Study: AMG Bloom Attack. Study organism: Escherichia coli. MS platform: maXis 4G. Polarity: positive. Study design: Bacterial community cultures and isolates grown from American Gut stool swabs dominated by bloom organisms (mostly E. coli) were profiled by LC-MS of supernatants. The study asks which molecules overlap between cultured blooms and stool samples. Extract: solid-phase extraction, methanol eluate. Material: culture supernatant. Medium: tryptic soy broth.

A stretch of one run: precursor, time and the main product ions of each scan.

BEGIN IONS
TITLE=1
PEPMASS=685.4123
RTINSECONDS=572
152.0636 15
169.0910 13
176.0516 10
215.1294 9
225.0546 8
251.0232 10
266.1805 9
271.1283 9
282.2646 9
315.2726 14
328.0623 12
329.0723 9
355.0502 10
359.0200 8
376.9954 9
415.2322 12
417.2182 9
431.2815 9
438.1937 9
448.0822 9
495.2393 11
497.2483 12
650.3128 9
663.8455 8
665.4438 21
675.5080 17
683.4904 13
685.4103 999
END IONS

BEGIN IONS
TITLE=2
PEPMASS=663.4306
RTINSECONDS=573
195.1136 31
199.1753 34
230.1094 34
251.0374 211
307.1032 72
327.0639 240
328.0678 109
329.0768 49
383.1270 403
384.1275 33
385.1242 45
439.1880 524
440.1931 259
495.2466 645
495.3921 36
496.2514 144
496.3425 32
551.3060 366
552.3116 89
579.6556 39
607.3688 754
608.3649 327
608.4210 67
608.8599 38
610.3648 57
615.3011 45
661.4390 43
663.4297 999
END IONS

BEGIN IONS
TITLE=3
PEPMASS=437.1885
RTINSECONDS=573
91.0478 80
136.0668 198
203.0969 999
204.0983 57
207.1022 149
207.1242 74
208.1059 72
218.0747 72
222.0078 72
235.1012 263
262.0404 66
267.0597 46
270.1510 57
318.9602 109
405.1683 57
END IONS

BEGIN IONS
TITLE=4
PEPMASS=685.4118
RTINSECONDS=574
82.0593 11
86.0945 10
168.1033 12
184.1000 14
206.1034 15
230.1072 13
251.0734 8
273.1254 16
277.1254 8
320.1328 9
324.6564 10
327.0654 11
365.1589 10
384.1287 8
431.1647 10
482.1603 11
496.2487 12
496.8961 10
502.0041 13
516.1511 8
567.4193 7
606.7000 12
629.1077 9
643.4687 9
664.3998 8
665.4617 8
683.4928 8
685.4122 999
END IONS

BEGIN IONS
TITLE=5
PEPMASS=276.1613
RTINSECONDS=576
88.0698 81
91.0516 378
102.0485 72
106.0815 149
120.0689 153
129.1084 144
131.0535 108
136.0711 122
166.1515 72
175.0816 391
180.1044 99
191.1647 85
227.0935 67
230.1949 144
232.0779 63
256.2589 166
258.1390 77
259.1370 531
259.1850 103
260.1549 149
261.0816 103
274.2643 999
276.1573 706
END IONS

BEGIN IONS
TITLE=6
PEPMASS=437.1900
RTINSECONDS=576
120.0730 29
136.0699 270
137.0727 62
183.1465 73
185.0838 21
203.0965 999
204.0972 164
204.1288 40
207.1048 120
208.1066 27
235.8372 26
267.0683 53
267.1066 38
295.0868 45
364.1165 38
366.1595 38
389.9704 32
392.1806 26
420.1633 27
END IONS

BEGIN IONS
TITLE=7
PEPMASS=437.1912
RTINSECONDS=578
89.0549 102
136.0713 453
137.0836 68
149.0375 52
191.1648 62
195.1186 77
203.0956 999
203.8732 34
204.0571 65
204.0973 102
207.1070 416
208.1195 59
209.1124 49
235.1000 173
240.1492 96
244.1062 55
267.0609 89
268.0543 80
324.1990 49
361.2213 55
367.1597 74
368.1594 71
379.1552 77
415.1811 77
435.1668 34
435.2109 52
435.2498 43
437.1953 46
END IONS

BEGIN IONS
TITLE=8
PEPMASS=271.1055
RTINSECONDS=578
103.0482 87
126.0698 101
148.0786 124
153.0686 106
211.1575 97
225.1051 134
226.1187 101
230.1393 106
256.2534 78
269.0931 147
271.1063 999
END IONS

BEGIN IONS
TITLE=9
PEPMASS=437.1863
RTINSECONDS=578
84.0784 42
117.0381 42
118.0595 29
134.0496 29
136.0767 255
137.0764 42
138.0756 64
156.0668 34
185.0850 39
196.0950 29
203.0507 46
203.0954 999
203.1363 93
204.0997 108
207.1044 245
210.0708 51
252.9676 33
267.1106 26
332.1622 57
417.2199 21
435.1973 21
END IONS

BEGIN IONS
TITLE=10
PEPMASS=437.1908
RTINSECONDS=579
89.0574 48
119.0454 59
129.0974 40
136.0700 502
175.1144 46
190.0835 46
203.0969 999
204.0702 38
204.0990 84
207.1061 193
209.8964 23
211.1410 63
235.0858 25
258.1444 34
261.1006 29
267.1032 34
268.0730 36
292.1255 50
295.0820 50
298.3445 31
322.1805 48
366.1489 32
367.1652 52
395.1970 29
435.1815 29
435.2567 50
435.3936 32
END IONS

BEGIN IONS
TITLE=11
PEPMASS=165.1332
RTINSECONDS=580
84.0395 40
93.0680 40
95.0396 32
120.0782 164
121.0805 82
124.0832 201
125.0689 25
145.0735 18
147.0874 68
148.0860 28
149.0931 28
165.1333 999
END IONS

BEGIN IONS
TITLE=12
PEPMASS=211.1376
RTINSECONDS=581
86.0921 139
98.0569 62
112.0280 46
114.0530 42
128.0942 69
135.1259 30
140.0671 28
153.0884 49
165.0445 58
167.0421 30
197.0843 55
211.1373 999
END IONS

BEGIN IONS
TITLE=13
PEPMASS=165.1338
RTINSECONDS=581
83.0564 29
95.0556 150
105.0424 42
118.0580 37
120.0779 484
121.0705 33
121.0898 61
124.0635 25
124.0837 357
131.0436 31
134.9481 37
139.1186 118
148.0685 40
149.0853 29
165.1335 999
END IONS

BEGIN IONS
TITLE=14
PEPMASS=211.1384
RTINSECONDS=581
86.0940 133
98.0579 154
126.0714 97
135.1117 64
136.0717 48
136.1195 100
151.1420 61
154.0576 70
155.1539 58
169.0762 79
170.1807 48
178.0965 103
183.1459 82
193.0678 58
211.1379 999
END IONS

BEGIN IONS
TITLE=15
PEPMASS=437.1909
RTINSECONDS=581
88.0673 30
108.0488 56
120.0686 41
135.9799 22
136.0523 29
136.0741 111
157.0813 41
203.0960 999
203.2421 23
204.1014 48
207.1043 161
208.0977 30
208.1165 49
228.2371 25
235.0964 37
249.0796 37
267.0721 36
323.1288 48
332.1493 36
357.0871 22
367.1684 22
385.3377 21
403.1444 25
435.3170 37
END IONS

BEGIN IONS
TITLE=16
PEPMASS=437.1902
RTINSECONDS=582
113.0213 56
119.0439 65
121.0782 63
136.0716 227
175.1165 39
195.0977 53
200.1942 53
203.0977 999
204.1046 58
207.1053 254
235.0860 70
267.0656 60
268.1068 44
285.0673 56
312.3178 80
332.1420 80
354.1876 56
366.1552 44
437.1844 29
END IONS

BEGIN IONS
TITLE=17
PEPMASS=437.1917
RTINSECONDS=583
86.0934 32
92.0566 43
136.0679 136
185.1612 34
193.1552 21
203.0960 999
204.1016 30
205.7981 27
207.1072 146
208.1081 27
261.1199 45
263.9630 24
371.1782 26
434.7243 56
END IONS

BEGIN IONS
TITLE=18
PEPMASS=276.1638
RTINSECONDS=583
84.0792 72
110.0699 106
120.0738 110
130.0631 72
176.0869 101
187.1288 77
203.0803 139
206.1004 120
214.1141 101
219.1046 144
221.0927 77
231.1388 58
238.0978 91
242.1391 120
259.1409 283
260.1422 115
274.1292 77
274.2659 999
END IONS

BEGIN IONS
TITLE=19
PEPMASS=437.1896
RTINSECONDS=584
118.0603 36
136.0706 178
151.0704 29
158.9647 66
177.0007 26
203.0620 27
203.0961 999
203.9801 21
204.0539 27
204.1009 31
205.0971 29
207.1084 212
208.0988 40
213.0416 56
235.0992 43
260.1499 29
372.0802 29
391.1943 31
393.3091 37
420.1773 30
437.1923 40
END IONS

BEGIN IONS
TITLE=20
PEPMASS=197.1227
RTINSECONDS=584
82.0647 48
83.0844 51
89.0361 54
98.0595 170
109.0933 102
120.0697 95
121.0729 68
130.0843 75
166.0853 61
170.0905 78
197.1232 999
END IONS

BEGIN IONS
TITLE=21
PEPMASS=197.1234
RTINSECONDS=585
83.0479 72
86.0872 84
98.0559 75
120.0792 84
121.0923 123
122.1034 69
124.0711 63
124.1092 84
151.0884 93
155.0633 84
169.1212 84
185.0682 93
197.1252 999
END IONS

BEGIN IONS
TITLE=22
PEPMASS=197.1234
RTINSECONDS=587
98.0553 66
113.9822 53
122.0788 86
122.1048 83
156.1697 93
169.1308 60
177.1604 86
197.1237 999
END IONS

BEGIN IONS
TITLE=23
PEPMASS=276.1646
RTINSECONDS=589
84.0758 269
91.0501 241
105.0714 76
116.0682 160
120.0782 156
129.0968 144
136.0712 108
141.0670 56
151.1016 64
179.0237 128
186.1277 128
204.0872 76
205.0851 52
205.1414 120
217.0874 72
244.1195 80
257.2601 152
259.1364 369
274.2398 100
274.2726 566
276.1664 999
END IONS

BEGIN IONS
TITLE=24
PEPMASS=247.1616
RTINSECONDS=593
124.0826 999
124.1685 72
125.0820 79
135.0933 76
139.0971 48
148.0840 200
149.0576 65
205.1238 69
END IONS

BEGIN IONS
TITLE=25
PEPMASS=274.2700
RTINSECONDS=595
83.0465 35
84.0773 37
88.0370 22
106.0805 63
107.0884 33
113.0316 55
120.0757 33
139.0931 53
140.0921 49
186.1264 66
190.0809 63
202.1255 39
217.0705 41
255.1238 33
256.2656 59
259.1375 55
274.2687 999
END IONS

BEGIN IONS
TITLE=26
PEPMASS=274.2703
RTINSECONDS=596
88.0721 61
91.0499 68
103.0503 56
106.0810 102
125.0932 54
141.0728 44
150.1035 41
158.9656 93
168.0827 71
186.1376 39
187.0912 54
203.0859 76
209.0782 44
217.1228 51
230.2408 46
231.1306 88
238.2428 49
259.1412 149
274.2699 999
END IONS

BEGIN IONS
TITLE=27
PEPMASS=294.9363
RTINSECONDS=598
83.0838 175
90.9737 999
97.1053 119
152.0689 80
152.1423 72
158.9605 438
159.9662 96
177.0714 56
180.0607 123
191.0816 48
194.0698 80
207.9605 44
226.9523 378
234.1467 64
235.0949 147
252.2564 72
253.0091 76
254.1471 68
254.2677 167
255.0494 123
265.1509 131
293.1127 96
293.1750 96
END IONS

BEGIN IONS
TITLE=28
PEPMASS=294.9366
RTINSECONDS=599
90.9743 999
97.0994 39
105.0660 25
119.0945 57
126.9748 43
127.1355 62
131.0601 27
136.0867 55
158.9153 66
158.9635 491
161.1013 37
169.0582 41
194.1321 43
197.9678 69
226.0618 43
226.9469 402
227.9619 50
233.1061 32
237.2568 80
252.1513 48
254.1312 66
254.2612 112
255.2822 78
275.1339 39
283.1060 55
293.2000 39
END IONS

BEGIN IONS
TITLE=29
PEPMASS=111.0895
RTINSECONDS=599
93.0689 68
97.0070 125
111.0883 999
END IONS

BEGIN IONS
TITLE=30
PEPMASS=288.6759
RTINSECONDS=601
86.0938 218
93.0408 66
96.0595 34
110.0686 999
111.0693 37
111.9548 26
116.0689 713
117.0734 29
138.0659 37
143.0576 29
149.1086 27
165.1113 30
166.0939 39
176.8532 37
178.1327 400
179.1341 49
182.0847 28
190.1312 30
206.1301 76
217.1086 37
223.1535 230
223.2297 32
224.1546 65
230.1569 36
233.1432 41
251.1486 394
252.1549 109
287.1371 30
END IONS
